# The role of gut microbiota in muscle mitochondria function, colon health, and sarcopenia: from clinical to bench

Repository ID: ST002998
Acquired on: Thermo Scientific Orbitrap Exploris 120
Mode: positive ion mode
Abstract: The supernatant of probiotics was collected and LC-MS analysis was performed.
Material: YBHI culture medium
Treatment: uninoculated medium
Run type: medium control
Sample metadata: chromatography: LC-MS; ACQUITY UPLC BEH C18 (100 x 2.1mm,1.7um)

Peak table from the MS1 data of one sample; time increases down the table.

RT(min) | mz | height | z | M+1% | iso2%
3.88 | 587.2 | 3.3e5 | - | - | -
3.88 | 616.3 | 3.0e5 | - | - | -
3.88 | 1008.5 | 2.7e5 | - | - | -
3.88 | 619.3 | 2.4e5 | - | - | -
3.88 | 667.8 | 2.2e5 | - | - | -
3.89 | 763.3 | 2.5e6 | 1 | 40 | -
3.89 | 205.1 | 1.7e6 | - | - | -
3.89 | 665.3 | 1.1e6 | 1 | 29 | -
3.89 | 545.3 | 1.1e6 | - | - | -
3.89 | 309.1 | 1.0e6 | - | - | -
3.89 | 558.3 | 9.9e5 | - | - | -
3.89 | 295.1 | 9.3e5 | - | - | -
3.89 | 841.4 | 7.4e5 | - | - | -
3.89 | 713.4 | 6.5e5 | - | - | -
3.89 | 395.2 | 6.4e5 | - | - | -
3.89 | 268.1 | 5.8e5 | - | - | -
3.89 | 677.8 | 5.4e5 | - | - | -
3.89 | 549.1 | 5.3e5 | - | - | -
3.89 | 728.7 | 4.6e5 | - | - | -
3.89 | 715.3 | 3.7e5 | - | - | -
3.89 | 254.2 | 3.0e5 | - | - | -
3.89 | 332.7 | 2.6e5 | - | - | -
3.90 | 304.1 | 3.5e6 | 1 | 11 | 24
3.90 | 589.3 | 2.5e6 | - | - | -
3.90 | 422.2 | 2.5e6 | - | - | -
3.90 | 116.0 | 2.0e6 | - | - | -
3.90 | 582.8 | 1.8e6 | - | - | -
3.90 | 622.2 | 1.5e6 | - | - | -
3.90 | 533.3 | 1.5e6 | - | - | -
3.90 | 271.1 | 1.4e6 | - | - | -
3.90 | 646.7 | 1.4e6 | 1 | 49 | -
3.90 | 589.8 | 1.3e6 | - | - | -
3.90 | 74.0 | 1.2e6 | - | - | -
3.90 | 696.3 | 1.0e6 | - | - | -
3.90 | 770.4 | 1.0e6 | 1 | 39 | -
3.90 | 263.7 | 9.8e5 | - | - | -
3.90 | 421.2 | 7.9e5 | - | - | -
3.90 | 396.2 | 7.5e5 | - | - | -
3.90 | 182.1 | 7.3e5 | - | - | -
3.90 | 644.3 | 6.2e5 | - | - | -
3.90 | 1100.5 | 5.0e5 | - | - | -
3.90 | 975.5 | 5.0e5 | 1 | 58 | -
3.90 | 588.8 | 4.8e5 | - | - | -
3.90 | 585.4 | 4.8e5 | - | - | -
3.90 | 675.1 | 4.7e5 | 1 | 47 | -
3.90 | 729.0 | 4.4e5 | - | - | -
3.90 | 794.3 | 4.0e5 | - | - | -
3.90 | 804.4 | 3.4e5 | - | - | -
3.90 | 350.2 | 3.3e5 | - | - | -
3.92 | 343.1 | 3.6e6 | - | - | -
3.92 | 462.2 | 3.2e6 | 1 | 22 | -
3.92 | 263.2 | 3.0e6 | 1 | 11 | -
3.92 | 341.2 | 2.8e6 | - | - | -
3.92 | 436.2 | 2.4e6 | 1 | 17 | -
3.92 | 409.2 | 2.3e6 | 1 | 39 | -
3.92 | 657.3 | 1.6e6 | 1 | 37 | -
3.92 | 289.2 | 1.6e6 | - | - | -
3.92 | 647.0 | 1.5e6 | - | - | -
3.92 | 647.3 | 1.4e6 | - | - | -
3.92 | 163.1 | 1.3e6 | - | - | -
3.92 | 625.8 | 1.3e6 | - | - | -
3.92 | 185.1 | 8.5e5 | - | - | -
3.92 | 1100.0 | 5.7e5 | - | - | -
3.92 | 995.5 | 3.3e5 | - | - | -
3.92 | 225.1 | 3.0e5 | - | - | -
3.92 | 684.3 | 2.3e5 | - | - | -
3.92 | 670.8 | 2.3e5 | - | - | -
3.93 | 907.5 | 3.3e6 | 1 | 44 | -
3.93 | 259.6 | 3.0e6 | - | - | -
3.93 | 450.3 | 2.0e6 | - | - | -
3.93 | 661.4 | 1.9e6 | 1 | 32 | -
3.93 | 661.9 | 1.1e6 | - | - | -
3.93 | 311.1 | 9.3e5 | - | - | -
3.93 | 359.2 | 8.0e5 | - | - | -
3.93 | 675.2 | 7.8e5 | - | - | -
3.93 | 288.2 | 6.2e5 | - | - | -
3.93 | 514.3 | 5.7e5 | - | - | -
3.93 | 721.3 | 5.2e5 | - | - | -
3.93 | 627.4 | 5.2e5 | - | - | -
3.93 | 496.2 | 3.4e5 | - | - | -
3.93 | 467.2 | 3.3e5 | - | - | -
3.93 | 641.4 | 2.8e5 | - | - | -
3.94 | 648.3 | 1.6e6 | - | - | -
3.94 | 523.2 | 1.6e6 | - | - | -
3.94 | 612.1 | 1.6e6 | - | - | -
3.94 | 729.3 | 1.3e6 | 1 | 39 | -
3.94 | 484.2 | 1.3e6 | - | - | -
3.94 | 559.3 | 8.6e5 | - | - | -
3.94 | 1004.5 | 8.4e5 | 1 | 53 | -
3.94 | 666.8 | 7.7e5 | - | - | -
3.94 | 722.3 | 7.1e5 | - | - | -
3.94 | 493.2 | 6.8e5 | - | - | -
3.94 | 890.4 | 6.8e5 | - | - | -
3.94 | 800.4 | 5.9e5 | - | - | -
3.94 | 667.3 | 5.1e5 | - | - | -
3.94 | 443.2 | 4.8e5 | - | - | -
3.94 | 731.4 | 4.6e5 | 1 | 55 | -
3.94 | 674.3 | 4.6e5 | - | - | -
3.94 | 756.4 | 3.8e5 | - | - | -
3.94 | 455.7 | 3.6e5 | - | - | -
3.94 | 539.2 | 3.3e5 | - | - | -
3.94 | 273.0 | 2.6e5 | - | - | -
3.94 | 424.2 | 2.3e5 | - | - | -
3.95 | 346.2 | 1.7e6 | - | - | -
3.95 | 742.4 | 1.6e6 | 1 | 42 | 17
3.95 | 456.2 | 1.4e6 | - | - | -
3.95 | 162.1 | 1.2e6 | - | - | -
3.95 | 618.2 | 1.1e6 | - | - | -
3.95 | 180.1 | 9.0e5 | - | - | -
3.95 | 573.3 | 8.2e5 | - | - | -
3.95 | 178.1 | 7.5e5 | - | - | -
3.95 | 915.5 | 5.2e5 | 1 | 41 | -
3.95 | 805.4 | 4.1e5 | - | - | -
3.95 | 755.9 | 4.0e5 | - | - | -
3.95 | 915.0 | 4.0e5 | - | - | -
3.95 | 806.4 | 3.9e5 | - | - | -
3.95 | 681.4 | 3.6e5 | - | - | -
3.96 | 580.3 | 3.9e6 | - | - | -
3.96 | 671.4 | 1.3e6 | 1 | 52 | -
3.96 | 243.1 | 1.2e6 | - | - | -
3.96 | 519.3 | 1.2e6 | 1 | 23 | -
3.96 | 697.4 | 9.8e5 | - | - | -
3.96 | 722.8 | 7.2e5 | 1 | 42 | -
3.96 | 1005.0 | 7.1e5 | - | - | -
3.96 | 632.3 | 7.1e5 | - | - | -
3.96 | 656.3 | 7.0e5 | - | - | -
3.96 | 454.3 | 7.0e5 | - | - | -
3.96 | 882.4 | 5.7e5 | - | - | -
3.96 | 762.4 | 5.3e5 | - | - | -
3.96 | 281.1 | 3.5e5 | - | - | -
3.96 | 429.2 | 3.5e5 | - | - | -
3.96 | 843.4 | 3.1e5 | - | - | -
3.96 | 735.3 | 3.0e5 | - | - | -
3.96 | 832.4 | 2.6e5 | - | - | -
3.96 | 796.4 | 2.3e5 | - | - | -
3.97 | 333.2 | 3.7e6 | - | - | -
3.97 | 274.1 | 2.0e6 | - | - | -
3.97 | 626.4 | 1.8e6 | 1 | 35 | -
3.97 | 440.2 | 1.6e6 | - | - | -
3.97 | 295.1 | 1.6e6 | - | - | -
3.97 | 515.3 | 1.4e6 | - | - | -
3.97 | 476.2 | 1.4e6 | - | - | -
3.97 | 241.1 | 9.1e5 | - | - | -
3.97 | 316.2 | 7.5e5 | - | - | -
3.97 | 504.3 | 7.4e5 | - | - | -
3.97 | 977.5 | 6.8e5 | - | - | -
3.97 | 802.4 | 6.6e5 | 1 | 41 | -
3.97 | 723.3 | 6.2e5 | - | - | -
3.97 | 232.1 | 6.2e5 | - | - | -
3.97 | 256.2 | 5.7e5 | - | - | -
3.97 | 511.3 | 5.2e5 | - | - | -
3.97 | 314.2 | 4.5e5 | - | - | -
3.97 | 240.1 | 3.6e5 | - | - | -
3.97 | 734.3 | 3.2e5 | - | - | -
3.97 | 730.9 | 2.8e5 | - | - | -
3.98 | 187.1 | 1.9e6 | - | - | -
3.98 | 704.3 | 1.2e6 | 1 | 46 | -
3.98 | 635.3 | 9.8e5 | 1 | 35 | -
3.98 | 356.2 | 8.3e5 | - | - | -
3.98 | 556.3 | 7.8e5 | - | - | -
3.98 | 556.2 | 6.8e5 | - | - | -
3.98 | 312.1 | 5.2e5 | - | - | -
3.98 | 169.1 | 5.0e5 | - | - | -
3.98 | 676.9 | 4.9e5 | - | - | -
3.98 | 634.3 | 4.5e5 | - | - | -
3.98 | 829.4 | 4.5e5 | - | - | -
3.98 | 76.7 | 3.8e5 | - | - | -
3.98 | 695.8 | 3.3e5 | - | - | -
3.99 | 227.1 | 3.2e6 | 1 | 9 | -
3.99 | 596.4 | 2.4e6 | 1 | 36 | -
3.99 | 910.4 | 1.6e6 | 1 | 56 | 17
3.99 | 604.3 | 1.5e6 | 1 | 34 | -
3.99 | 298.1 | 1.2e6 | - | - | -
3.99 | 660.3 | 1.2e6 | - | - | -
3.99 | 586.3 | 6.2e5 | - | - | -
3.99 | 701.3 | 5.1e5 | - | - | -
3.99 | 689.3 | 4.6e5 | - | - | -
3.99 | 309.2 | 3.9e5 | - | - | -
3.99 | 901.5 | 3.3e5 | - | - | -
3.99 | 928.4 | 2.5e5 | - | - | -
3.99 | 435.2 | 2.2e5 | - | - | -
4.00 | 422.2 | 2.3e6 | - | - | -
4.00 | 684.8 | 1.9e6 | 1 | 30 | -
4.00 | 685.3 | 1.3e6 | - | - | -
4.00 | 266.1 | 1.2e6 | 1 | 27 | -
4.00 | 494.3 | 9.0e5 | - | - | -
4.00 | 551.3 | 8.6e5 | - | - | -
4.00 | 242.1 | 7.9e5 | - | - | -
4.00 | 649.3 | 7.6e5 | - | - | -
4.00 | 483.2 | 6.9e5 | - | - | -
4.00 | 613.3 | 6.8e5 | - | - | -
4.00 | 461.2 | 6.6e5 | - | - | -
4.00 | 676.3 | 6.5e5 | - | - | -
4.00 | 619.4 | 6.1e5 | 1 | 48 | -
4.00 | 619.9 | 5.8e5 | - | - | -
4.00 | 1051.0 | 5.7e5 | - | - | -
4.00 | 685.8 | 4.2e5 | - | - | -
4.00 | 70.1 | 4.0e5 | - | - | -
4.00 | 393.2 | 4.0e5 | - | - | -
4.00 | 685.0 | 3.6e5 | - | - | -
